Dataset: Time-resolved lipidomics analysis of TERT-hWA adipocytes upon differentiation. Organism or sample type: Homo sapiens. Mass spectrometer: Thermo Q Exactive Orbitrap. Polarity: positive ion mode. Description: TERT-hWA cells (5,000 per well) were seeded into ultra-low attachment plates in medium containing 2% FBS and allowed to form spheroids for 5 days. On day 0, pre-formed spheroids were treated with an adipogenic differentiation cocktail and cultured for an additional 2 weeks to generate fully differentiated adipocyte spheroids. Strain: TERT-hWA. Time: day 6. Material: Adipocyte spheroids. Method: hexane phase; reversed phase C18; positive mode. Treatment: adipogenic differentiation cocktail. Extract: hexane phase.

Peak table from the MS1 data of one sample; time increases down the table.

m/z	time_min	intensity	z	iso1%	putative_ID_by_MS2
795.523	3.89	2.7e6	1	46	C42H76NaO12+
418.317	3.89	1.6e6	1	22
460.363	3.89	6.3e5	1	39	C23H51NNaO6+
446.348	3.89	4.3e5	1	19
488.395	3.89	4.2e5	-	-
474.379	3.89	3.0e5	-	-
474.343	3.89	2.8e5	-	-
467.216	3.89	2.8e5	-	-
425.230	3.94	8.6e6	1	22
404.274	3.94	9.8e5	-	-
404.279	3.94	8.1e5	-	-
432.302	3.94	6.7e5	-	-
432.308	3.94	5.7e5	-	-
350.327	3.94	3.7e5	-	-	C19H44NO4+
477.244	3.94	3.4e5	-	-
374.269	4.03	2.5e6	1	25	C23H36NO3+
402.301	4.03	1.8e6	1	25
367.227	4.16	6.2e6	1	26	C24H31O3+
412.285	4.16	5.1e6	1	27
389.209	4.16	1.0e6	1	25
384.254	4.16	9.9e5	1	25	C24H34NO3+
430.235	4.16	2.6e5	1	33
554.177	4.21	4.7e5	1	47
496.421	4.21	3.5e5	1	31	C26H58NO7+
341.248	4.30	3.6e5	-	-
452.395	4.34	4.6e5	1	25
358.332	4.34	2.8e5	1	24
408.369	4.43	5.4e5	1	23
504.324	4.48	3.6e5	-	-
355.227	4.48	3.5e5	1	27
425.306	4.52	3.6e5	1	29	C28H41O3+
364.342	4.56	4.8e5	1	22
353.248	4.74	4.8e5	1	29
352.240	4.74	4.1e5	-	-
374.222	4.78	3.4e5	-	-
472.379	4.83	3.0e5	1	31
902.395	4.92	3.4e5	1	56
411.290	5.14	4.5e5	-	-
421.274	5.14	3.2e5	1	37
451.282	5.14	2.6e5	-	-
317.305	5.19	3.5e5	1	18	C19H41O3+
448.321	5.23	1.1e6	1	30
628.195	5.23	6.8e5	1	55
527.374	5.23	5.3e5	-	-
572.432	5.23	4.6e5	-	-
472.379	5.32	2.6e5	1	39
284.295	5.37	2.5e6	1	17
634.447	5.37	2.2e6	1	40
571.379	5.37	1.0e6	1	41
606.416	5.37	7.1e5	1	33
611.371	5.37	5.8e5	1	43
399.290	5.37	5.3e5	-	-
627.345	5.37	2.9e5	-	-
391.285	5.55	2.2e7	1	27
436.343	5.55	2.2e7	1	29
413.267	5.55	1.1e7	1	26
429.241	5.55	2.5e6	1	26
803.544	5.55	7.7e5	1	51
454.293	5.55	4.7e5	1	27
492.405	5.55	4.4e5	1	31
422.327	5.59	4.2e5	1	24	C25H44NO4+
416.374	5.72	3.6e7	1	26
371.316	5.72	3.5e7	1	24	Di(2-ethylhexyl) adipate, C22H42O4 [M+H]+
393.298	5.72	2.0e7	1	23
388.343	5.72	1.6e7	1	24	C22H46NO4+
409.272	5.72	2.6e6	1	23
763.606	5.72	1.8e6	-	-	C44H84NaO8+
783.575	5.72	1.1e6	1	50
259.191	5.72	9.3e5	1	16
402.358	5.72	8.7e5	1	22
472.437	5.72	4.5e5	1	29
444.405	5.72	4.1e5	-	-
430.390	5.72	3.3e5	-	-
458.421	5.72	2.8e5	-	-
425.305	5.77	8.5e5	1	31
590.398	5.77	6.0e5	1	31
562.366	5.77	2.9e5	1	45
442.332	5.81	8.0e5	1	32
470.363	5.81	7.7e5	1	43
545.340	5.81	3.7e5	1	37
368.235	5.95	4.8e5	-	-
338.342	6.04	4.6e5	1	25
504.361	6.08	5.1e6	1	33
476.329	6.08	3.1e6	1	31
459.303	6.08	9.8e5	1	30
481.285	6.08	8.5e5	1	31
560.423	6.08	3.0e5	1	36
702.214	6.13	6.8e5	1	60
497.259	6.13	2.8e5	1	30
464.374	6.31	2.2e6	1	31
419.316	6.31	1.9e6	1	31	C26H43O4+
442.302	6.31	4.2e5	1	16
457.272	6.31	4.0e5	1	29
441.298	6.44	1.4e6	-	-
358.251	6.48	2.6e5	-	-
548.387	6.53	5.6e6	1	37
503.329	6.53	3.7e6	1	34
520.356	6.53	2.3e6	1	33
442.332	6.53	2.3e6	1	31
470.363	6.53	1.8e6	1	31
425.305	6.53	1.3e6	1	30
525.311	6.53	6.7e5	1	32
604.450	6.53	5.3e5	1	37
450.337	6.53	4.2e5	1	32
472.319	6.53	2.9e5	1	36
632.431	6.53	2.8e5	1	53
604.400	6.57	4.8e5	1	46
634.447	6.62	5.0e5	1	45
312.326	6.71	1.1e6	1	23
338.342	6.79	5.3e5	1	22	C22H44NO+
478.390	6.84	1.9e6	1	31
433.332	6.84	1.6e6	1	29
455.314	6.84	1.4e6	1	29
471.288	6.84	3.8e5	1	31
618.452	6.88	5.0e5	1	45
914.432	6.93	5.6e5	1	62
573.395	6.93	5.1e5	1	43
886.401	6.93	3.0e5	1	56
891.356	6.93	3.0e5	-	-
552.197	6.97	5.9e5	1	50
776.233	7.07	5.1e5	1	69
647.423	7.11	7.3e5	1	49
710.491	7.11	5.9e5	1	46
432.327	7.20	2.6e5	-	-
492.405	7.33	1.8e7	1	33	C30H54NO4+
915.669	7.33	1.5e6	1	61
534.395	7.33	5.6e5	1	37
510.356	7.33	2.8e5	1	38
447.347	7.38	2.0e7	1	31
469.329	7.38	1.3e7	1	32
485.303	7.38	3.2e6	1	33
616.437	7.47	1.2e6	1	45
571.379	7.47	5.1e5	1	43
515.316	7.47	4.8e5	1	41
525.300	7.47	4.4e5	1	49
593.361	7.47	3.1e5	1	47
472.437	7.56	3.0e5	1	33
470.421	7.60	6.1e5	-	-
425.363	7.65	6.7e5	1	33	DINCH, C26H48O4 [M+H]+
548.468	7.65	5.7e5	1	37
520.437	7.65	4.1e5	1	37
534.452	7.65	3.8e5	1	32
506.421	7.74	2.3e6	1	35	C31H56NO4+
461.363	7.78	2.3e6	1	33
483.345	7.83	2.0e6	1	30
499.319	7.83	5.3e5	1	31
432.301	7.92	4.2e5	1	27
850.252	8.05	3.5e5	1	74
694.461	8.09	3.2e5	1	42
516.427	8.09	2.9e5	1	30	C29H54O6 [M+NH4]+
626.216	8.23	7.1e5	1	54
547.379	8.37	3.6e5	1	40
592.437	8.37	2.5e5	1	43
553.391	8.41	7.0e5	1	35
531.409	8.41	5.2e5	1	34
576.467	8.41	3.1e5	1	34
1194.821	8.68	2.7e5	1	78
652.450	9.14	2.9e5	1	49
586.426	9.18	2.9e5	1	45
571.379	9.32	3.9e6	1	45
616.437	9.32	3.8e6	1	44
588.406	9.32	1.0e6	1	39
609.335	9.32	6.8e5	1	39
593.361	9.32	6.8e5	1	37
547.400	9.36	3.6e6	1	38
569.382	9.36	2.6e6	1	36
592.458	9.36	1.6e6	1	40
585.356	9.36	6.7e5	1	37
738.523	9.36	4.1e5	1	48
647.423	9.36	3.0e5	1	46
700.235	9.41	3.9e5	1	62
536.166	9.54	2.3e6	1	48
514.309	10.03	1.6e6	1	35
1070.652	10.03	5.0e5	1	77
513.301	10.03	3.3e5	-	-
1047.576	10.03	3.0e5	1	84
1042.621	10.03	2.7e5	1	73
558.359	10.03	2.7e5	-	-
1063.550	10.03	2.6e5	1	77
301.141	10.17	6.6e5	-	-
808.552	10.17	2.9e5	1	51
553.424	10.21	2.9e5	1	42
571.379	10.26	1.5e6	1	43
616.437	10.26	6.7e5	1	46
509.505	10.26	5.5e5	1	35	C32H65N2O2+
588.406	10.26	5.1e5	1	43
658.520	10.34	1.7e6	1	48
630.489	10.34	7.7e5	1	49
376.396	10.34	7.2e5	1	31
393.315	10.34	5.2e5	1	34
492.442	10.39	5.3e5	1	33
531.442	10.39	5.1e5	1	35
497.397	10.39	4.5e5	1	36
853.379	10.39	3.3e5	1	51
369.352	10.39	2.7e5	1	32
576.500	10.39	2.5e5	1	44
513.371	10.43	1.2e6	1	36
717.452	10.43	2.7e5	1	48
587.465	10.52	1.7e6	1	39	C35H64NaO5+
582.510	10.52	1.2e6	1	37	DG 32:2, C35H64O5 [M+NH4]+
603.439	10.52	3.6e5	-	-
561.450	10.52	2.7e5	-	-
563.467	10.57	8.3e5	1	38	C35H63O5+
608.526	10.57	3.1e5	-	-
580.494	10.57	2.9e5	1	32
663.454	10.66	1.5e8	1	46	Tris(2,4-di-tert-butylphenyl)phosphate, C42H63O4P [M+H]+
680.480	10.66	1.3e8	1	46
708.511	10.66	6.1e7	1	49
685.435	10.66	2.3e7	1	45
764.574	10.66	1.5e7	1	55
723.510	10.66	6.4e6	1	49
750.558	10.66	5.4e6	1	53
701.409	10.66	4.0e6	1	49
736.542	10.66	3.2e6	1	54
694.496	10.66	2.1e6	1	50
726.462	10.66	1.8e6	1	49
778.590	10.66	1.1e6	1	48
722.528	10.66	8.0e5	-	-
824.522	10.66	7.4e5	1	65
753.424	10.66	7.1e5	1	47
792.606	10.66	4.6e5	1	62
607.391	10.66	3.0e5	-	-
821.411	10.66	2.9e5	1	58
745.491	10.70	3.5e5	1	58
708.447	10.70	3.3e5	1	49
708.460	10.70	2.6e5	1	41
610.184	10.74	7.1e6	1	57
629.457	10.92	5.5e5	1	53
731.468	11.06	5.2e5	1	53
537.396	11.10	3.9e5	1	36
560.502	11.15	6.3e5	1	38
538.521	11.15	5.9e5	1	37	Cer 34:1;O2, C34H67NO3 [M+H]+
741.565	11.33	3.2e5	1	50
736.610	11.33	2.8e5	1	47	C44H82NO7+
520.474	11.37	2.9e5	1	37	Cer 33:3;O2, C33H61NO3 [M+H]+
437.346	11.42	3.7e5	-	-
358.202	11.46	4.9e5	-	-
324.217	11.55	7.3e5	-	-	C18H30NO4+
715.473	11.55	3.5e5	1	57
634.541	11.55	2.6e5	1	40
537.536	11.73	1.5e7	1	37
559.518	11.73	7.2e6	1	38
582.594	11.73	5.9e6	1	41
638.656	11.73	7.1e5	1	47
575.492	11.73	6.6e5	1	36
624.641	11.73	2.7e5	1	45
684.203	11.82	8.0e6	1	66
632.504	11.87	2.5e6	1	46
660.535	11.87	1.4e6	1	48
653.434	11.87	1.2e6	1	43
637.460	11.87	5.2e5	1	45
615.497	11.91	8.4e5	1	38
610.541	11.91	6.9e5	1	42
722.515	11.95	2.7e6	1	55
727.470	11.95	2.0e6	1	51
750.546	11.95	1.4e6	1	58
743.444	11.95	6.8e5	1	49
705.488	11.95	5.6e5	1	53
584.526	12.00	6.4e5	1	41	DG 32:1, C35H66O5 [M+NH4]+
589.481	12.04	1.0e6	1	36
679.432	12.04	6.9e5	1	45
724.489	12.04	6.5e5	1	47
744.171	12.13	3.2e5	1	68
569.434	12.35	5.9e5	1	33
666.532	12.35	4.7e5	1	47
671.487	12.35	3.9e5	1	46
576.536	12.35	3.4e5	1	48
549.508	12.35	2.6e5	-	-
624.237	12.40	3.3e6	1	60
769.596	12.58	3.7e5	1	50
764.640	12.58	3.3e5	1	56	C46H86NO7+
610.540	12.62	6.1e6	1	40
605.585	12.62	4.0e6	1	39
626.514	12.62	1.4e6	1	38
633.616	12.62	6.4e5	1	40
570.547	12.62	2.6e5	1	44
604.579	12.62	2.5e5	-	-
743.580	12.66	5.5e5	1	49
738.625	12.66	4.4e5	1	51
609.534	12.66	3.7e5	-	-
717.565	12.66	3.6e5	1	53
712.609	12.66	3.0e5	1	49
563.444	12.80	1.1e6	1	40
586.520	12.80	5.0e5	1	38
558.488	12.89	1.5e6	1	40
369.352	12.89	9.3e5	1	24
548.505	12.93	2.3e8	1	39
576.535	12.93	2.7e7	1	39
475.415	12.93	8.0e6	1	33
531.478	12.93	3.7e6	1	40
419.352	12.93	1.8e6	1	29	C27H47O3+
703.472	12.93	1.0e6	1	60
492.441	12.93	6.6e5	1	45	C31H58NO3+
535.474	12.93	3.3e5	1	48
1078.974	12.93	2.7e5	-	-
569.433	12.97	1.6e7	1	40
553.459	12.97	9.1e6	1	38
562.520	12.97	1.4e6	1	46
407.295	12.97	8.5e5	1	34
804.592	12.97	5.0e5	1	45
590.552	12.97	4.1e5	1	37
758.222	13.06	5.1e6	1	71
734.479	13.20	4.8e5	1	52
762.510	13.20	3.7e5	1	62
716.468	13.24	3.5e5	1	44
643.528	13.29	5.3e5	1	38
638.572	13.29	4.4e5	1	41	C39H76NO5+
565.567	13.33	7.7e6	1	39
587.549	13.33	3.8e6	1	39
610.625	13.33	2.5e6	1	43
666.688	13.33	4.5e5	1	46
603.523	13.33	3.3e5	1	43
617.512	13.42	5.9e5	1	45
612.557	13.42	4.0e5	1	37	C37H74NO5+
529.463	13.47	7.0e5	1	40
698.256	13.65	5.5e6	1	68
654.568	13.96	5.8e5	1	44	C39H72O6 [M+NH4]+
659.523	13.96	4.1e5	1	39
771.612	13.96	3.4e5	1	56
766.657	13.96	3.2e5	1	51	C46H88NO7+
832.241	14.19	2.3e6	-	-
833.241	14.19	2.0e6	1	82
436.343	14.19	1.2e6	-	-	C26H46NO4+
647.459	14.23	6.7e7	1	46
701.409	14.23	4.4e5	1	51
685.437	14.23	4.3e5	1	46
780.593	14.28	1.3e6	1	61
808.624	14.28	8.2e5	1	54
785.548	14.28	7.4e5	1	58
801.522	14.28	7.0e5	1	51
429.241	14.28	6.1e5	1	28
868.589	14.46	6.6e5	1	65
873.544	14.46	3.7e5	1	74
778.578	14.55	4.7e6	1	55
806.609	14.55	2.1e6	1	58
783.533	14.55	1.7e6	1	62
799.507	14.55	1.2e6	1	54
761.551	14.55	3.0e5	1	55
841.690	14.64	2.7e5	1	57
255.059	14.77	2.8e5	-	-
772.275	14.81	2.6e6	1	70
593.599	14.86	1.4e6	1	42
615.581	14.86	7.9e5	1	38
638.657	14.86	4.3e5	1	41
734.630	14.99	2.6e5	1	49	TG 42:3, C45H80O6 [M+NH4]+
682.599	15.04	3.1e5	1	46	TG 38:1, C41H76O6 [M+NH4]+
687.555	15.04	2.8e5	1	41
906.261	15.17	8.2e5	1	85
798.626	15.66	5.5e5	1	56
803.580	15.66	3.6e5	1	52
751.624	15.75	2.8e6	1	57
773.606	15.75	1.5e6	1	54
796.682	15.75	1.0e6	1	59
733.614	15.75	4.4e5	1	54
869.721	15.79	3.6e5	1	59
864.766	15.79	2.6e5	1	58
846.294	15.84	5.8e5	1	81
799.507	15.84	3.9e5	1	51
778.578	15.84	3.5e5	1	58
783.533	15.84	3.0e5	1	51
762.662	16.02	8.8e5	1	50	TG 44:3, C47H84O6 [M+NH4]+
767.617	16.02	7.9e5	1	51
783.591	16.02	2.7e5	1	52
980.280	16.10	5.1e5	1	96
710.630	16.15	4.0e5	1	48	TG 40:1, C43H80O6 [M+NH4]+
715.586	16.15	3.4e5	1	44
529.463	16.24	5.8e5	1	37
669.544	16.24	3.8e5	1	42
736.646	16.37	5.1e5	1	51
741.601	16.37	4.7e5	1	47
413.267	16.73	2.0e6	1	25
724.646	16.73	2.8e5	1	51	TG 41:1, C44H82O6 [M+NH4]+
672.627	16.77	5.2e5	1	47
650.646	16.77	4.2e5	1	42	Cer 42:1;O2, C42H83NO3 [M+H]+
836.656	16.90	4.4e5	1	58
1054.298	16.95	4.7e5	1	104
926.667	16.99	1.1e7	1	68
931.622	16.99	5.9e6	1	69
954.697	16.99	3.8e6	1	68
947.595	16.99	3.5e6	1	67
940.682	16.99	3.5e5	1	64
1010.760	16.99	2.9e5	1	71
790.692	17.08	8.3e6	1	54	TG 46:3, C49H88O6 [M+NH4]+
795.648	17.08	5.1e6	1	53	C49H88O6 [M+Na]+
811.622	17.08	1.4e6	1	52
818.723	17.08	9.5e5	1	53
1012.694	17.12	2.5e5	1	76
764.677	17.17	2.2e6	1	52
769.632	17.17	1.4e6	1	55
866.724	17.17	4.3e5	1	61	TG 52:7, C55H92O6 [M+NH4]+
871.679	17.17	3.5e5	1	59
785.606	17.22	4.4e5	1	51
738.661	17.26	3.9e5	1	49
743.617	17.26	2.7e5	1	54
816.708	17.35	8.9e5	1	56
837.638	17.35	2.7e5	1	52
821.664	17.40	7.5e5	1	54
982.730	17.44	2.6e5	1	73
880.718	17.48	3.8e5	1	68
885.673	17.48	3.3e5	1	72
